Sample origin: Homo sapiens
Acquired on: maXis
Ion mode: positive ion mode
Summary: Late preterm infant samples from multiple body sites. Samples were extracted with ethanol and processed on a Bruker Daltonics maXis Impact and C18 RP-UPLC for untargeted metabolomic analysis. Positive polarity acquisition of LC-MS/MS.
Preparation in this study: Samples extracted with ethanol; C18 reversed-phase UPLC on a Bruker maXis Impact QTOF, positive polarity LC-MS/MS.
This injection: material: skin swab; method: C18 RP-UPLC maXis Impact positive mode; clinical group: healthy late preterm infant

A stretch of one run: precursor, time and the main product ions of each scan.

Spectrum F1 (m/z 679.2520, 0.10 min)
337.104 60
338.109 13
365.137 100
366.140 27
367.144 2
622.026 2

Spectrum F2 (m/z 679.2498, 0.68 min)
163.082 1
243.096 2
337.105 48
338.110 9
365.137 100
366.140 23
367.140 2

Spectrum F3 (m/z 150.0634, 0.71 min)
77.039 16
95.051 30
105.036 100
106.039 7
150.060 5

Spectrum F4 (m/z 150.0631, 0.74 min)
77.041 18
95.051 29
105.036 100
106.040 8
150.065 5

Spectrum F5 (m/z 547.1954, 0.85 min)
233.079 15
234.079 1
337.106 100
338.108 21
339.111 4
365.135 3

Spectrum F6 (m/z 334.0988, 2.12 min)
95.051 2
105.035 31
106.036 2
149.061 100
150.063 12
167.068 2
179.006 2
197.011 3
215.026 4

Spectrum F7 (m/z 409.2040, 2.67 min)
391.196 89
392.198 12
393.204 4
407.182 2
409.205 100

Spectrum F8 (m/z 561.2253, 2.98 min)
213.044 8
214.049 1
231.056 34
232.058 3
249.066 68
250.068 6
251.071 1
267.076 2
337.107 2
387.135 100
388.138 17
389.137 2
405.144 6
406.149 1

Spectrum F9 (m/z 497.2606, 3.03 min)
105.036 2
137.063 10
149.060 3
181.049 2
249.068 4
251.127 3
267.156 10
268.159 2
271.096 5
289.072 2
323.122 2
325.145 3
337.106 4
479.248 47
480.250 10
495.244 24
497.259 100

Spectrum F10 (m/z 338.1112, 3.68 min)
105.034 86
106.039 14
149.061 30
163.031 22
169.051 14
170.059 23
179.004 30
181.038 17
197.013 38
207.055 17
215.025 100
216.029 15
230.071 80
231.075 22
267.056 39
268.060 18
285.066 49
286.069 24

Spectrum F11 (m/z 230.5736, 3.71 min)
56.970 3
77.041 5
95.051 13
105.035 97
106.038 10
117.003 3
145.020 3
149.061 57
150.065 7
160.993 16
163.029 6
179.003 30
181.040 4
197.013 57
198.018 5
215.024 100
216.028 7
219.019 3

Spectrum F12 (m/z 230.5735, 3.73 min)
56.971 3
77.041 8
95.051 11
100.991 3
105.035 100
106.038 12
137.014 4
149.060 57
150.065 8
160.992 10
163.029 4
179.003 32
180.005 5
181.039 4
197.014 52
198.018 4
215.024 81
216.029 7

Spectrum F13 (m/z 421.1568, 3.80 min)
105.035 12
149.060 52
150.065 5
161.064 3
179.003 5
197.015 5
211.065 9
211.098 9
215.023 6
229.076 41
230.082 4
233.080 4
247.087 100
248.089 7
249.095 3
285.065 8
419.210 6
421.155 19

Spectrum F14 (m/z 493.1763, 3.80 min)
151.041 23
179.003 5
197.015 6
215.025 9
233.079 6
267.056 10
267.122 7
273.105 6
275.118 5
281.136 7
283.088 19
283.157 4
284.094 5
285.067 19
301.098 100
302.102 11
303.035 9
319.109 27

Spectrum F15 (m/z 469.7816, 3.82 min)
89.060 45
105.035 13
133.086 100
144.077 22
146.093 12
149.062 15
177.085 12
177.113 38
221.141 20
233.080 48
247.088 12
251.083 15
261.111 67
262.124 26
263.134 17
284.140 14
467.267 59
468.268 22

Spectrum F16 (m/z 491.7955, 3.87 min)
89.060 98
133.087 100
144.080 21
177.113 97
207.060 22
215.029 21
215.058 23
221.142 32
233.077 46
267.126 21
277.100 19
279.121 26
281.136 19
281.179 22
301.101 66
303.136 22
489.258 33
490.270 20

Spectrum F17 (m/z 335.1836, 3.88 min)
105.036 17
106.038 12
149.062 68
150.065 47
151.068 7
160.993 4
179.005 4
181.035 5
197.014 5
215.026 15
235.093 4
333.077 4
333.168 4
335.184 100

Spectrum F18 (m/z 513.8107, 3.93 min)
89.061 39
133.087 99
144.078 79
149.062 30
166.091 35
175.099 26
177.111 48
221.137 23
239.154 23
285.064 23
303.124 26
305.139 100
306.143 25
511.285 49

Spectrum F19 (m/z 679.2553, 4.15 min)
149.062 1
165.095 1
181.054 3
243.102 2
337.108 51
337.200 2
338.112 11
351.218 1
363.181 5
364.182 1
365.139 100
365.194 7
366.143 20
367.149 4
367.210 3

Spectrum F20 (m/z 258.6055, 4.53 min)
95.051 3
105.035 100
106.038 9
133.014 2
151.026 2
160.992 6
163.077 39
164.080 8
179.003 16
193.020 2
197.014 31
198.017 3
209.070 2
211.029 2
215.025 44
216.026 3
229.040 4
233.037 3

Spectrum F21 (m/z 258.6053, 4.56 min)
95.052 3
105.035 100
106.037 9
107.039 2
112.993 2
123.047 2
133.019 2
160.994 4
163.077 40
164.082 3
179.004 15
197.015 20
198.019 2
209.071 2
211.029 2
215.025 40
216.029 4
229.041 2

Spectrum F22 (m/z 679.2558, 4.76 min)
149.063 2
247.088 3
337.108 51
338.111 13
347.186 2
349.206 2
351.219 4
353.232 18
365.139 100
365.197 3
366.141 18
367.143 3
367.175 2
369.199 7
370.200 3
385.193 2
387.212 9
443.204 3

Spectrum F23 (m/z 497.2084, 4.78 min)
117.075 4
131.087 4
149.063 3
159.118 3
197.013 3
235.140 3
257.115 3
259.096 100
260.100 22
261.112 98
262.114 7
317.141 4
377.160 11
378.157 3
437.182 15
438.180 3
495.296 3
497.206 13

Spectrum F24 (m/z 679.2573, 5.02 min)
285.100 3
337.108 52
338.110 9
339.117 2
349.168 2
349.204 3
351.221 11
352.217 3
353.234 11
363.184 3
365.140 100
365.202 3
366.142 21
367.124 4
367.208 3
369.201 2
385.189 2
387.208 3

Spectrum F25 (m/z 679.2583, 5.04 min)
247.090 2
285.105 2
335.186 2
337.107 61
338.113 10
349.205 3
351.217 5
353.235 6
363.185 2
365.141 100
365.197 4
366.143 23
367.137 3
367.213 3
369.193 2
385.189 2
387.210 6
677.386 2

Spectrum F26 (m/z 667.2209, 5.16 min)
149.060 1
309.212 1
335.185 2
335.217 3
337.108 54
338.113 11
339.110 2
351.189 2
351.215 3
353.104 100
353.212 3
354.107 18
355.116 2
371.179 4
622.037 2
665.408 4

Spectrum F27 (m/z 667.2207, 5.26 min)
227.146 13
287.168 4
335.228 5
337.107 100
337.197 9
338.110 12
339.114 4
351.217 12
353.103 77
353.204 10
354.107 19
369.170 4
489.215 5
549.234 10
609.257 27
610.260 9
622.039 8
665.415 8

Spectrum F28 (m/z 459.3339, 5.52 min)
135.118 3
245.130 3
457.318 11
459.337 100

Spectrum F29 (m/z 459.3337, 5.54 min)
105.035 6
246.123 3
262.256 4
280.264 7
457.323 12
459.335 100

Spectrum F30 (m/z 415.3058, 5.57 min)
233.072 4
389.221 6
413.292 11
415.308 100

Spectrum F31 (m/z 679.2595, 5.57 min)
335.220 4
337.108 59
337.241 2
338.112 11
339.114 4
351.215 5
353.208 2
365.141 100
365.202 2
366.144 28
367.144 6
367.182 3
369.181 3
371.205 3
385.194 14
389.224 2
677.411 4
677.452 3

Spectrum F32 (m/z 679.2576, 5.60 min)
335.224 4
337.108 58
338.111 12
339.114 3
351.219 3
363.191 4
365.069 2
365.141 100
366.145 21
367.147 3
367.187 4
369.179 2
369.204 2
383.183 2
385.192 6
387.212 3
677.371 3
677.436 4

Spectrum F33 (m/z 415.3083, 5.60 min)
247.088 4
413.291 14
415.308 100

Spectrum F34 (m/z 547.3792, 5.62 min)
125.098 6
171.102 3
189.115 6
217.147 4
227.133 4
233.082 9
245.139 3
285.067 3
293.213 4
335.220 5
337.110 69
338.115 14
359.246 3
369.201 3
369.235 4
387.246 7
545.351 17
547.385 100

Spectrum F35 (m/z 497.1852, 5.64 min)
89.063 2
95.086 2
133.088 3
153.095 2
195.109 2
199.153 2
233.081 18
234.088 2
261.111 6
262.114 2
263.207 2
305.110 2
381.102 13
382.103 4
494.281 2
495.262 2
495.299 4
497.187 100

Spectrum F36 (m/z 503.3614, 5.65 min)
193.128 2
261.110 4
501.294 9
501.337 14
503.360 100

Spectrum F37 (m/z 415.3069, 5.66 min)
105.037 4
125.099 3
149.059 6
257.075 6
413.290 13
415.308 100

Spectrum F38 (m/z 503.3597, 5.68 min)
261.111 4
263.083 3
305.168 2
501.235 4
501.289 7
501.342 15
503.360 100

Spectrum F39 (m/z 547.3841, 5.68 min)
109.101 3
151.110 2
233.080 17
261.107 2
307.097 2
335.222 5
337.109 70
338.112 13
339.112 4
358.086 2
387.249 3
545.368 19
547.385 100

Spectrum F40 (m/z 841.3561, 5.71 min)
143.073 2
237.170 2
279.174 5
339.201 6
340.201 2
399.218 2
400.235 3
525.288 2
601.271 3
661.285 5
662.292 3
721.310 12
722.315 5
781.335 34
782.332 13
783.335 6
839.352 3
841.353 100

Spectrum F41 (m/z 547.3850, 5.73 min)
233.080 12
234.082 4
337.110 65
338.111 11
365.166 2
431.280 2
544.335 3
545.369 24
547.386 100

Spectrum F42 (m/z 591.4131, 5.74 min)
125.097 6
153.096 4
189.112 6
227.131 12
245.147 5
277.181 4
279.160 4
337.106 10
338.108 4
351.217 3
369.231 3
371.212 4
387.244 6
413.345 5
415.241 3
589.341 7
589.399 19
591.414 100

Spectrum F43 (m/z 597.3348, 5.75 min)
133.091 6
149.057 7
189.111 8
211.097 9
227.130 19
233.081 6
319.148 7
337.112 10
338.110 10
371.223 7
387.239 6
407.071 9
409.055 6
409.224 20
437.224 12
439.231 6
595.347 84
597.331 100

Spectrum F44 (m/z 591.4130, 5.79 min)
137.062 22
151.076 7
161.058 6
175.078 7
189.095 8
191.109 6
203.107 7
205.053 6
227.129 11
247.063 13
337.109 18
351.220 6
369.205 7
387.242 7
413.345 10
589.310 9
589.399 38
591.412 100

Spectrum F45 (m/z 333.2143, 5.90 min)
81.072 3
105.035 26
149.062 100
150.063 14
151.071 2
197.020 2
215.027 7
229.080 2
247.087 8
295.227 3
331.153 4
331.187 2

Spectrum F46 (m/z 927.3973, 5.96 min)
337.101 2
366.219 2
369.212 2
425.244 3
611.277 6
612.276 4
613.305 5
747.325 4
748.347 3
807.349 10
808.354 5
867.377 25
868.370 11
869.389 4
927.392 100

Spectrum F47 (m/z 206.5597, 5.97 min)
56.971 10
77.040 9
95.050 29
105.037 100
106.039 9
150.982 11
160.993 18
168.998 14
179.004 38
197.015 70
198.018 7
202.014 6

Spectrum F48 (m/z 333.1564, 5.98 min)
95.051 1
105.036 31
106.039 2
149.062 100
150.065 11
160.993 1
179.004 4
197.015 8
215.025 11
267.057 1
285.068 2

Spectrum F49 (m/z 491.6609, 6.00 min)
105.035 30
149.062 51
150.065 5
179.004 3
197.014 6
215.025 10
267.058 6
273.080 2
285.068 8
334.100 100
335.103 13
336.098 2
345.069 3
371.085 12
372.088 2
389.096 9
475.112 29
476.116 7

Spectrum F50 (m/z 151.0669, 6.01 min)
77.041 20
78.044 2
95.051 30
96.055 4
105.037 100
106.040 16
149.062 18

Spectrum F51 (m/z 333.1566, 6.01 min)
95.051 1
105.036 33
106.039 3
149.062 100
150.065 11
160.993 1
179.004 3
197.014 7
215.025 11
267.057 1
285.067 2

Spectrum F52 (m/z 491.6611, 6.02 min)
105.035 34
106.039 3
149.062 58
150.065 6
179.004 4
197.015 7
215.025 12
267.057 6
273.079 2
285.068 9
334.100 100
335.103 13
345.068 4
371.085 13
372.088 3
389.095 9
475.113 30
476.116 8

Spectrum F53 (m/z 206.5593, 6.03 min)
77.039 7
105.037 100
150.986 15
160.994 22
179.005 53
184.000 8
197.014 86

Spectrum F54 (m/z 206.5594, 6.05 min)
77.041 12
95.050 12
105.035 100
106.043 6
117.003 6
150.987 19
160.995 14
179.003 45
197.015 87
198.021 7

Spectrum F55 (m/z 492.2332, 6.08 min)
105.035 28
106.039 2
149.062 52
150.065 5
179.004 3
197.015 5
215.026 8
267.057 5
273.082 3
285.068 8
334.100 100
335.103 11
336.099 3
345.068 3
371.085 13
389.096 9
475.113 26
476.116 7

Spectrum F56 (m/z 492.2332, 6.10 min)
105.035 32
106.039 2
149.062 57
150.065 6
179.005 3
197.015 6
215.025 11
267.058 5
285.068 9
334.101 100
335.103 10
336.097 3
345.068 3
371.086 13
372.089 2
389.096 10
475.113 28
476.116 7

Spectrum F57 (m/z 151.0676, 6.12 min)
77.041 18
78.044 2
95.051 30
96.054 4
105.037 100
106.039 18
149.062 18

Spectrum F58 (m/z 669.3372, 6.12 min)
149.063 8
261.104 3
334.100 4
337.110 4
353.083 22
353.200 5
354.087 4
355.221 11
371.216 24
372.218 5
373.232 100
374.234 17
375.236 4
389.226 8
391.242 40
392.245 7
667.324 6
669.338 20

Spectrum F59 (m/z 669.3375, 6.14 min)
149.060 4
231.094 4
247.089 5
334.097 6
337.107 9
353.085 15
353.207 10
354.087 5
355.220 12
371.216 32
372.219 7
373.231 100
374.234 18
389.226 7
391.243 30
392.244 6
667.316 6
669.341 16

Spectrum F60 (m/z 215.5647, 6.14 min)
77.040 9
95.052 18
105.036 100
160.996 23
179.005 40
197.015 95

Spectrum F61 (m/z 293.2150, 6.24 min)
79.055 7
95.051 24
105.075 6
107.052 6
121.066 10
125.096 8
131.086 6
133.108 7
135.081 8
149.099 9
151.075 8
151.115 94
152.118 6
165.126 7
179.144 11
215.028 9
261.104 8
293.217 100

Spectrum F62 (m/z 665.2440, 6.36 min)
229.078 2
233.070 2
247.089 2
337.109 70
337.239 3
338.112 17
339.116 2
351.124 100
352.128 22
353.130 2
353.203 4
367.186 3
369.198 3
371.217 12
372.219 1
389.225 4
663.351 3
663.430 2

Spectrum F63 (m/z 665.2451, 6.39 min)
229.076 6
247.088 5
333.206 3
337.109 78
337.237 6
338.112 14
339.115 4
351.124 100
351.209 3
352.129 26
353.131 3
353.205 5
367.184 3
371.215 14
372.215 3
389.231 5
663.379 3
663.432 11

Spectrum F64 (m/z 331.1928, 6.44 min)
105.035 22
119.052 9
149.062 100
150.065 14
163.077 15
311.197 4
329.194 3
331.193 10

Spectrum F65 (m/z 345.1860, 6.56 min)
105.036 100
106.039 9
163.078 100
164.081 13
165.082 1

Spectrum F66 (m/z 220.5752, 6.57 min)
56.970 8
77.041 5
95.053 21
105.037 90
117.002 8
150.986 28
160.988 12
168.998 13
179.003 35
197.015 61
198.013 5
214.992 6
215.026 100
216.027 8

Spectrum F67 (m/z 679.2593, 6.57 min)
335.220 3
337.109 100
337.242 2
338.111 18
339.116 2
353.205 2
365.141 61
366.144 14
367.148 2
677.346 1

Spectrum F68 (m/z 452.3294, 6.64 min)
89.063 11
111.044 21
113.063 10
145.124 21
149.062 14
155.073 100
156.079 8
157.087 23
158.091 10
163.136 26
173.084 15
217.107 11
255.161 18
261.137 10
317.200 21
405.175 11
449.261 27
450.254 7

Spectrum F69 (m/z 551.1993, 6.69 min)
105.035 11
106.040 1
149.062 100
150.065 12
163.077 4
193.088 5
333.098 2
548.347 1
548.392 3
549.356 2
549.391 1

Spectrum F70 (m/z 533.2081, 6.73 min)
105.036 86
106.039 7
163.078 100
164.082 10
179.004 6
197.014 9
215.026 17
301.113 35
362.133 97
363.136 13
381.107 15
399.117 61
400.120 13
503.145 96
504.148 29
505.150 6
521.156 36
522.160 12

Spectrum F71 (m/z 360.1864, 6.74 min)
95.052 1
105.036 91
106.040 6
160.995 2
163.078 100
164.081 9
179.004 4
197.015 9
215.026 13
319.053 1

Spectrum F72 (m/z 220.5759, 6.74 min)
77.042 6
95.053 16
105.036 81
106.039 4
150.986 23
160.992 16
163.078 6
168.997 10
179.004 42
197.015 70
198.018 4
215.026 100
216.028 7
219.018 3

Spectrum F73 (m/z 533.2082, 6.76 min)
105.036 89
106.038 8
149.062 7
163.078 100
164.081 11
197.015 11
215.025 18
301.113 34
319.053 7
362.133 88
363.135 13
381.107 14
399.117 60
400.121 13
503.145 96
504.149 33
521.155 33
522.159 10

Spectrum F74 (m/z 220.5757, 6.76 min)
77.041 10
95.051 13
105.037 94
106.041 5
117.004 5
133.101 4
148.994 5
150.987 19
151.991 6
160.995 22
163.075 7
169.000 16
179.004 37
197.015 83
212.985 4
215.026 100
216.030 10
217.031 4
